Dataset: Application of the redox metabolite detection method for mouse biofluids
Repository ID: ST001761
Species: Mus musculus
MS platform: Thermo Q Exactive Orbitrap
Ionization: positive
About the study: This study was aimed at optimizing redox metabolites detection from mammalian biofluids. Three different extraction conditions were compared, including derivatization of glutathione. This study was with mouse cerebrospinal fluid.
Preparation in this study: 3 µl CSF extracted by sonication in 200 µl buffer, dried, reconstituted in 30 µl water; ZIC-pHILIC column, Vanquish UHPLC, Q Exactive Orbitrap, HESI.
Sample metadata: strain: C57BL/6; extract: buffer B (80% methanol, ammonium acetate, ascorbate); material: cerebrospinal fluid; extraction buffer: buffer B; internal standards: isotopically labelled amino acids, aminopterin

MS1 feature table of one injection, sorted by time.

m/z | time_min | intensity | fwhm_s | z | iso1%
171.040 | 6.00 | 2.7e4 | 18 | - | -
188.055 | 6.00 | 2.3e4 | 23 | - | -
315.056 | 6.00 | 2.0e4 | 8 | - | -
98.071 | 6.00 | 1.7e4 | 9 | - | -
127.050 | 6.02 | 4.8e4 | 26 | - | -
253.079 | 6.02 | 4.2e4 | 18 | - | -
124.039 | 6.02 | 3.1e4 | 83 | - | -
131.085 | 6.02 | 2.8e4 | 260 | - | -
111.117 | 6.02 | 2.5e4 | 32 | - | -
824.767 | 6.02 | 2.2e4 | 12 | - | -
196.126 | 6.02 | 2.0e4 | 33 | - | -
82.014 | 6.02 | 1.8e4 | 9 | - | -
115.964 | 6.05 | 1.9e4 | 15 | - | -
823.756 | 6.07 | 2.1e4 | 14 | - | -
445.119 | 6.10 | 2.4e4 | 35 | - | -
166.086 | 6.10 | 2.2e4 | 12 | - | -
185.154 | 6.10 | 2.0e4 | 6 | - | -
133.032 | 6.12 | 6.5e4 | 15 | - | -
333.092 | 6.12 | 4.1e4 | 17 | - | -
185.056 | 6.12 | 4.1e4 | 26 | - | -
155.069 | 6.12 | 2.8e4 | 11 | - | -
155.054 | 6.15 | 4.5e4 | 21 | - | -
181.122 | 6.15 | 2.1e4 | 36 | - | -
214.082 | 6.15 | 2.0e4 | 17 | - | -
261.120 | 6.17 | 4.3e4 | 39 | - | -
278.086 | 6.17 | 3.2e4 | 30 | - | -
535.264 | 6.17 | 2.7e4 | 80 | - | -
167.081 | 6.17 | 2.0e4 | 39 | - | -
172.060 | 6.20 | 7.2e4 | 20 | - | -
253.179 | 6.20 | 3.3e4 | 187 | - | -
238.180 | 6.20 | 2.1e4 | 32 | - | -
307.113 | 6.20 | 2.1e4 | 29 | - | -
156.102 | 6.20 | 1.8e4 | 12 | - | -
142.097 | 6.22 | 7.5e4 | 20 | - | -
231.995 | 6.22 | 3.8e4 | 24 | - | -
355.284 | 6.22 | 3.7e4 | 81 | - | -
171.076 | 6.22 | 3.4e4 | 23 | - | -
278.268 | 6.22 | 3.1e4 | 207 | - | -
158.068 | 6.22 | 3.0e4 | 17 | - | -
186.944 | 6.22 | 2.9e4 | 69 | - | -
198.040 | 6.22 | 2.7e4 | 17 | - | -
601.522 | 6.22 | 2.6e4 | 60 | - | -
170.117 | 6.22 | 2.4e4 | 36 | - | -
186.160 | 6.22 | 2.3e4 | 32 | - | -
337.143 | 6.22 | 2.1e4 | 26 | - | -
247.092 | 6.22 | 2.0e4 | 18 | - | -
118.050 | 6.22 | 1.9e4 | 18 | - | -
131.107 | 6.22 | 1.9e4 | 15 | - | -
191.128 | 6.22 | 1.8e4 | 23 | - | -
380.983 | 6.25 | 7.7e4 | 20 | - | -
214.992 | 6.25 | 4.2e4 | 21 | - | -
154.086 | 6.25 | 2.7e4 | 18 | - | -
234.144 | 6.25 | 2.5e4 | 11 | - | -
194.154 | 6.25 | 2.3e4 | 20 | - | -
183.138 | 6.25 | 1.9e4 | 35 | - | -
268.190 | 6.25 | 1.8e4 | 14 | - | -
234.006 | 6.28 | 5.4e4 | 26 | - | -
318.950 | 6.28 | 4.6e4 | 12 | - | -
932.857 | 6.28 | 2.4e4 | 21 | - | -
466.918 | 6.28 | 2.3e4 | 14 | - | -
174.124 | 6.28 | 2.0e4 | 11 | - | -
211.021 | 6.30 | 5.2e4 | 20 | - | -
329.159 | 6.30 | 2.9e4 | 18 | - | -
205.137 | 6.30 | 2.7e4 | 104 | - | -
160.120 | 6.30 | 2.5e4 | 44 | - | -
539.163 | 6.30 | 2.4e4 | 15 | - | -
115.075 | 6.30 | 2.0e4 | 12 | - | -
129.018 | 6.33 | 7.3e4 | 18 | - | -
580.322 | 6.33 | 4.2e4 | 50 | - | -
204.050 | 6.33 | 4.1e4 | 17 | - | -
201.134 | 6.33 | 3.8e4 | 23 | - | -
138.076 | 6.33 | 3.6e4 | 24 | - | -
84.044 | 6.33 | 2.5e4 | 30 | - | -
360.977 | 6.33 | 2.5e4 | 51 | - | -
214.191 | 6.33 | 2.2e4 | 11 | - | -
372.318 | 6.33 | 2.2e4 | 45 | - | -
91.054 | 6.33 | 2.1e4 | 35 | - | -
483.408 | 6.33 | 2.1e4 | 26 | - | -
361.222 | 6.33 | 2.0e4 | 20 | - | -
250.051 | 6.35 | 3.5e4 | 24 | - | -
129.139 | 6.35 | 3.1e4 | 57 | - | -
138.091 | 6.35 | 2.8e4 | 152 | - | -
144.175 | 6.35 | 2.7e4 | 197 | - | -
134.117 | 6.35 | 2.4e4 | 24 | - | -
449.293 | 6.35 | 2.4e4 | 17 | - | -
262.165 | 6.35 | 1.9e4 | 15 | - | -
285.200 | 6.35 | 1.8e4 | 23 | - | -
216.979 | 6.35 | 1.6e4 | 11 | - | -
140.053 | 6.38 | 3.8e4 | 23 | - | -
157.122 | 6.38 | 2.5e4 | 154 | - | -
127.112 | 6.38 | 2.2e4 | 45 | - | -
222.950 | 6.38 | 2.0e4 | 11 | - | -
275.123 | 6.38 | 1.7e4 | 11 | - | -
123.080 | 6.40 | 2.4e4 | 53 | - | -
79.021 | 6.40 | 1.9e4 | 36 | - | -
550.217 | 6.43 | 2.2e4 | 21 | - | -
476.321 | 6.45 | 2.8e4 | 139 | - | -
284.294 | 6.45 | 2.4e4 | 17 | - | -
120.044 | 6.45 | 2.3e4 | 71 | - | -
288.253 | 6.45 | 2.2e4 | 23 | - | -
